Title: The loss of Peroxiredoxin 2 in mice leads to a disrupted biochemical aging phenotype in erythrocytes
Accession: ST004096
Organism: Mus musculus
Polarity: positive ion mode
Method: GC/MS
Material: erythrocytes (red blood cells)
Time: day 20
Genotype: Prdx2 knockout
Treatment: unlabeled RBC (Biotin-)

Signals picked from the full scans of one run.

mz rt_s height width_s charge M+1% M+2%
104.1 201 1.5e5 1 - - -
119.3 202 1.0e5 2 - - -
133.0 202 3.1e5 1 - - -
71.2 202 3.1e5 1 - - -
52.1 202 2.1e5 1 - - -
113.1 202 1.8e5 1 - - -
67.0 202 1.2e5 1 - - -
186.9 202 1.2e5 2 - - -
79.0 202 9.6e4 3 - - -
202.3 202 9.1e4 2 - - -
133.9 202 9.1e4 2 - - -
129.7 202 7.8e4 2 - - -
83.6 202 7.1e4 3 - - -
65.6 202 1.1e5 2 - - -
87.4 202 6.7e4 1 - - -
170.0 203 1.1e5 2 1 14 20
68.5 203 1.6e5 1 - - -
85.1 203 2.3e5 2 - - -
206.1 203 8.3e4 1 - - -
84.2 204 2.2e5 3 - - -
96.1 204 7.7e4 4 - - -
140.4 204 1.4e5 2 - - -
132.1 204 1.3e5 1 - - -
98.2 204 1.3e5 1 - - -
156.1 204 1.2e5 2 - - -
88.1 204 8.3e4 1 - - -
113.2 204 6.7e4 1 - - -
156.7 204 2.8e5 1 - - -
99.2 204 2.3e5 2 - - -
63.9 204 1.2e5 1 - - -
63.1 204 8.1e4 5 - - -
127.5 204 8.0e4 1 - - -
62.1 204 6.7e4 2 - - -
88.9 204 6.4e4 1 - - -
53.1 205 1.6e5 1 - - -
113.9 205 1.5e5 1 - - -
141.1 205 1.3e5 1 - - -
128.3 205 8.1e4 1 - - -
155.4 205 7.0e4 2 - - -
65.1 205 1.5e5 2 - - -
242.1 205 6.8e4 4 - - -
281.8 205 6.4e4 2 - - -
283.1 205 7.8e4 3 - - -
266.7 206 7.3e4 2 - - -
68.5 206 8.0e4 2 - - -
127.9 206 1.3e5 2 - - -
132.5 207 1.2e5 2 - - -
114.2 207 1.1e5 1 - - -
187.4 207 1.0e5 6 - - -
206.0 207 1.0e5 1 - - -
172.3 207 6.8e4 1 - - -
146.6 207 2.5e5 2 - - -
93.0 207 6.4e4 3 - - -
206.5 207 2.6e5 3 - - -
174.9 208 1.1e5 1 - - -
133.3 208 7.2e4 5 - - -
280.5 208 7.5e4 6 - - -
142.6 208 6.6e4 1 - - -
94.6 209 6.4e4 2 - - -
133.0 209 1.6e5 3 - - -
84.8 209 1.2e5 2 - - -
80.8 209 9.4e4 1 - - -
115.1 210 3.2e5 2 - - -
158.2 210 3.1e5 1 - - -
132.1 210 2.9e5 1 - - -
190.2 210 2.8e5 2 - - -
170.6 210 2.5e5 1 - - -
79.2 210 2.4e5 1 - - -
103.1 210 2.3e5 1 - - -
129.0 210 2.2e5 1 - - -
146.0 210 1.7e5 3 - - -
97.3 210 1.4e5 1 - - -
128.1 210 1.3e5 1 - - -
144.0 210 1.3e5 1 - - -
160.2 210 7.5e4 1 - - -
157.5 210 9.0e4 2 - - -
169.8 210 1.3e5 2 - - -
237.3 210 6.5e4 2 - - -
53.2 211 1.6e5 2 - - -
110.9 211 9.5e4 2 - - -
68.0 211 3.1e5 1 - - -
52.1 211 1.1e5 1 - - -
51.1 211 7.9e4 3 - - -
111.5 211 1.1e5 2 - - -
66.1 211 7.4e4 4 - - -
151.1 212 2.4e5 1 1 15 -
161.8 212 2.2e5 2 - - -
169.4 212 1.7e5 1 - - -
265.1 212 8.0e4 2 1 29 -
186.2 213 1.8e5 1 - - -
168.6 213 1.1e5 1 - - -
78.9 213 9.8e4 2 - - -
221.1 213 8.0e4 2 - - -
155.0 213 2.6e5 3 - - -
63.1 213 1.7e5 2 - - -
209.1 213 1.2e5 2 - - -
119.6 213 7.0e4 3 - - -
175.1 213 8.7e4 2 - - -
53.1 213 3.1e5 1 - - -
97.2 213 3.1e5 1 - - -
83.1 213 2.3e5 1 - - -
88.1 213 2.1e5 1 - - -
82.3 213 2.1e5 2 - - -
126.2 213 2.0e5 1 - - -
96.2 213 1.8e5 2 - - -
67.0 213 1.4e5 2 - - -
139.6 213 1.3e5 2 - - -
127.2 213 1.2e5 1 - - -
139.1 213 8.4e4 1 - - -
140.1 214 2.4e5 2 - - -
81.0 214 9.3e4 2 - - -
81.9 214 9.0e4 2 - - -
137.0 214 8.4e4 2 - - -
194.2 214 6.5e4 3 1 24 -
91.1 215 9.3e4 1 - - -
51.1 215 7.6e4 1 - - -
187.2 215 6.8e4 5 - - -
132.6 216 7.1e4 2 - - -
280.7 216 1.3e5 1 - - -
145.5 216 1.1e5 2 - - -
66.6 216 7.9e4 1 - - -
66.1 216 8.3e4 3 - - -
87.1 216 8.1e4 1 - - -
105.0 218 2.7e5 2 - - -
71.4 218 1.2e5 3 - - -
120.1 218 2.8e5 1 1 13 -
119.2 218 1.1e5 2 - - -
170.0 218 8.7e4 2 - - -
143.1 218 6.4e4 4 - - -
129.2 218 1.7e5 1 - - -
68.6 218 9.5e4 2 - - -
143.5 218 7.1e4 2 - - -
145.2 219 1.2e5 4 - - -
52.1 219 6.5e4 2 - - -
170.1 219 9.0e4 9 - - -
65.9 219 7.5e4 6 - - -
70.1 219 2.7e5 2 - - -
85.1 219 1.4e5 1 - - -
120.3 220 1.0e5 1 - - -
54.1 220 9.2e4 2 - - -
115.2 220 1.7e5 2 - - -
103.1 220 7.8e4 1 - - -
173.2 220 1.8e5 1 1 17 -
128.3 220 1.8e5 2 - - -
102.0 220 1.5e5 1 - - -
156.4 220 1.3e5 2 - - -
101.1 220 1.1e5 1 - - -
157.0 220 8.0e4 1 - - -
142.3 220 7.9e4 1 - - -
114.2 220 7.4e4 2 - - -
57.1 220 2.0e5 2 - - -
100.2 220 1.6e5 1 - - -
144.2 220 1.1e5 1 - - -
70.7 220 1.0e5 1 - - -
127.4 220 8.5e4 1 - - -
186.9 221 8.5e4 2 - - -
249.0 222 2.5e5 1 - - -
280.4 222 2.2e5 1 - - -
193.1 222 1.8e5 3 - - -
105.2 222 1.8e5 1 1 14 -
279.6 222 1.6e5 1 - - -
96.1 222 1.1e5 2 - - -
266.1 222 1.1e5 1 - - -
267.2 222 9.4e4 1 1 26 28
102.7 222 7.3e4 2 - - -
194.3 222 7.2e4 1 - - -
252.1 222 8.7e4 1 1 29 -
120.4 222 7.3e4 2 - - -
206.2 223 3.0e5 1 - - -
219.5 223 2.7e5 2 - - -
83.1 223 9.7e4 1 - - -
187.3 223 7.6e4 1 - - -
261.0 223 6.5e4 1 - - -
131.1 223 3.1e5 1 - - -
174.2 223 2.5e5 1 - - -
219.0 223 2.2e5 2 - - -
262.3 223 2.1e5 1 - - -
115.0 223 1.6e5 1 - - -
117.0 223 1.4e5 1 - - -
190.1 223 1.4e5 3 - - -
132.3 223 1.3e5 2 - - -
103.0 223 1.3e5 2 - - -
119.0 223 1.2e5 1 - - -
176.1 223 1.2e5 1 - - -
177.1 223 8.2e4 2 - - -
217.2 223 7.2e4 1 - - -
116.0 223 6.5e4 2 - - -
204.7 223 2.2e5 1 - - -
148.1 223 2.0e5 2 - - -
133.8 223 6.8e4 2 - - -
101.1 223 8.5e4 2 - - -
66.1 224 1.1e5 1 - - -
119.5 224 7.4e4 2 - - -
68.2 226 6.6e4 1 - - -
146.2 226 1.5e5 2 - - -
130.7 226 7.4e4 2 - - -
105.0 226 1.2e5 2 1 10 -
63.1 227 7.6e4 2 - - -
119.8 227 1.1e5 2 - - -
189.2 227 9.3e4 3 - - -
